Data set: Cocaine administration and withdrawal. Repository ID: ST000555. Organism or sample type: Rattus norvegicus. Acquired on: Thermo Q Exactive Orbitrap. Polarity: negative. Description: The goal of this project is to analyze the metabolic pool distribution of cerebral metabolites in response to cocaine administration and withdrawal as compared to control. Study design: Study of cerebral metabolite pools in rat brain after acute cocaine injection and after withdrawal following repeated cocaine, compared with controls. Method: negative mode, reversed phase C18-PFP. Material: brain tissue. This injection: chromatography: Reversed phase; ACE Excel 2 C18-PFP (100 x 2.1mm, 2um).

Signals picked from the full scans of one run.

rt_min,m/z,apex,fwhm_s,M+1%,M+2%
3.46,982.8,9.6e3,2,-,-
3.46,994.6,8.8e3,2,-,-
3.46,881.1,8.6e3,2,-,-
3.46,993.6,8.5e3,4,-,-
3.46,882.2,8.3e3,2,44,-
3.46,978.7,7.6e3,5,-,-
3.46,914.1,6.4e3,7,-,-
3.46,944.6,6.3e3,6,-,-
3.46,963.3,6.3e3,5,-,-
3.47,952.0,3.7e4,5,93,-
3.47,824.8,2.1e4,2,-,-
3.47,925.6,1.3e4,2,-,-
3.47,953.6,1.2e4,4,-,-
3.47,905.9,1.1e4,2,-,-
3.47,905.0,9.0e3,3,-,-
3.47,948.9,6.5e3,3,45,-
3.48,791.8,8.3e3,6,-,-
3.49,792.6,1.4e4,2,-,-
3.49,961.8,1.0e4,5,-,-
3.49,795.9,7.1e3,3,-,-
3.49,908.3,6.2e3,5,67,-
3.49,765.5,6.1e3,4,-,-
3.49,386.3,1.2e4,2,29,-
3.49,907.7,1.2e4,2,-,-
3.49,938.9,1.2e4,7,62,-
3.49,831.7,6.5e3,3,-,-
3.49,844.3,5.8e3,3,-,-
3.51,759.2,2.0e4,2,-,-
3.51,798.8,1.8e4,2,26,-
3.51,328.3,1.4e4,3,-,-
3.51,801.8,1.3e4,3,38,-
3.51,809.6,1.2e4,3,42,-
3.51,922.5,1.0e4,4,80,-
3.51,283.2,8.1e3,3,32,-
3.51,727.2,6.7e3,4,-,-
3.51,638.9,6.1e3,2,-,-
3.52,195.1,8.7e3,4,18,-
3.52,239.0,7.3e3,4,-,-
3.53,679.6,3.3e4,2,-,-
3.53,723.3,1.6e4,2,21,-
